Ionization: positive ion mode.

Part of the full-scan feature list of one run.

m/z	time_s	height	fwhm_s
666.684	930	3.4e1	4
675.654	930	2.8e1	8
207.019	930	1.3e1	4
532.482	930	4.8e1	6
567.571	930	4.7e1	9
628.575	930	3.9e1	8
542.554	930	3.5e1	9
647.624	930	3.3e1	3
661.645	930	2.7e1	5
471.326	930	2.4e1	5
105.957	930	1.2e1	8
610.615	931	6.0e1	6
674.662	931	4.8e1	11
563.531	931	4.6e1	9
644.603	931	4.2e1	4
672.636	931	3.7e1	5
716.701	931	2.3e1	7
481.458	931	1.5e1	3
740.682	931	1.1e1	5
496.489	931	6.3e1	15
644.615	931	5.4e1	7
579.566	931	5.2e1	11
518.467	931	4.2e1	6
509.487	931	3.4e1	6
146.978	931	3.4e1	5
226.953	931	2.6e1	4
714.678	931	2.4e1	7
630.592	932	5.7e1	13
537.520	932	5.5e1	11
581.572	932	4.6e1	7
597.611	932	4.2e1	6
535.501	932	3.8e1	6
686.655	932	3.3e1	8
468.443	932	3.1e1	6
612.545	932	2.9e1	5
158.964	932	2.7e1	3
188.977	932	1.6e1	5
508.268	932	1.5e1	7
660.642	932	5.9e1	12
498.497	932	5.4e1	9
494.467	932	5.0e1	6
457.321	932	2.8e1	5
493.453	932	2.4e1	6
667.695	932	1.6e1	4
616.577	933	5.7e1	23
637.652	933	3.4e1	10
466.429	933	2.8e1	3
521.493	933	2.6e1	4
183.965	933	1.9e1	3
725.661	933	1.0e1	4
482.472	933	5.4e1	17
609.617	933	4.1e1	15
635.622	933	3.7e1	9
165.992	933	3.3e1	13
656.596	933	3.2e1	5
691.681	933	2.4e1	4
543.568	933	1.8e1	5
512.520	934	6.4e1	18
662.668	934	4.3e1	3
656.613	934	3.6e1	12
673.656	934	2.1e1	4
124.962	934	1.0e1	4
658.625	934	4.7e1	13
507.266	934	4.2e1	4
142.991	934	3.5e1	4
559.499	934	2.7e1	5
546.503	935	5.6e1	10
544.480	935	3.8e1	5
583.593	935	3.3e1	5
137.965	935	1.6e1	8
494.477	935	5.0e1	4
570.599	935	4.5e1	6
633.609	935	3.6e1	6
583.603	935	3.3e1	13
499.499	935	2.0e1	5
125.975	935	1.4e1	6
638.653	936	6.4e1	9
642.597	936	4.2e1	11
454.432	936	2.3e1	3
167.986	936	1.8e1	4
241.880	936	1.6e1	6
105.953	936	1.2e1	3
528.553	936	4.0e1	3
542.555	936	3.5e1	6
705.711	936	2.2e1	3
677.682	936	2.2e1	5
571.517	936	1.9e1	4
306.900	936	1.8e1	9
481.443	936	1.4e1	3
464.425	936	1.3e1	4
577.547	937	5.4e1	6
631.604	937	3.5e1	3
654.619	937	3.3e1	4
665.673	937	2.8e1	4
471.353	937	2.3e1	3
516.437	937	2.2e1	7
667.686	937	1.6e1	5
593.581	937	6.0e1	5
586.531	937	6.0e1	6
674.653	937	5.6e1	5
